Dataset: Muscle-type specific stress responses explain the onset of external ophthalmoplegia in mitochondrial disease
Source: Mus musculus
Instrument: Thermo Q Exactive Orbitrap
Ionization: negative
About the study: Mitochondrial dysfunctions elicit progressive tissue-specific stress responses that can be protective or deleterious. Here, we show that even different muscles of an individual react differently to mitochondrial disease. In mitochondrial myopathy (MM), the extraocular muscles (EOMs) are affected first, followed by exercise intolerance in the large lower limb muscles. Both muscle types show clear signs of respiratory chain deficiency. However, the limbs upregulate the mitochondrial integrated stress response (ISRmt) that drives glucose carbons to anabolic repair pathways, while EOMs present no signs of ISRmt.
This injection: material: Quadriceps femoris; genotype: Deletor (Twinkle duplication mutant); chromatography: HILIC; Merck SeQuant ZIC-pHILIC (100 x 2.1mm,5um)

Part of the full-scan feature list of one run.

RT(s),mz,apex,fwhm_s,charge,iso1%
5,61.005,7.1e6,5,-,-
5,60.980,6.6e6,12,-,-
21,59.014,3.1e6,6,-,-
22,100.986,7.5e6,12,-,-
28,61.012,6.5e5,5,-,-
28,59.997,3.3e5,13,-,-
29,256.236,2.9e5,10,-,-
33,60.997,2.0e6,24,-,-
34,59.014,3.1e6,35,-,-
35,60.991,5.5e6,6,-,-
36,100.986,8.4e6,12,-,-
39,60.021,4.7e5,70,-,-
39,347.886,3.4e5,11,-,-
39,188.936,2.7e5,11,-,-
40,100.986,8.0e6,4,-,-
42,237.125,3.5e5,35,-,-
44,100.986,8.4e6,7,-,-
46,61.006,6.6e6,7,-,-
46,85.030,3.9e5,29,-,-
47,91.668,2.3e5,17,-,-
52,116.072,3.5e5,44,-,-
53,60.011,6.1e5,18,-,-
54,61.006,8.4e6,11,-,-
57,87.009,3.9e5,81,-,-
60,144.976,1.8e6,31,-,-
60,75.009,3.9e5,48,-,-
60,96.970,3.0e5,18,-,-
61,256.236,3.5e5,11,-,-
64,122.968,3.1e6,27,-,-
69,61.006,6.6e6,7,-,-
71,59.025,4.2e5,38,-,-
73,356.904,3.4e5,24,-,-
75,100.002,2.0e5,6,-,-
76,56.996,4.0e6,24,-,-
76,135.066,3.0e5,27,-,-
77,122.968,3.6e6,13,-,-
77,145.984,9.0e5,55,-,-
77,135.971,2.9e5,19,-,-
79,400.868,9.4e5,32,-,-
83,122.968,3.4e6,6,-,-
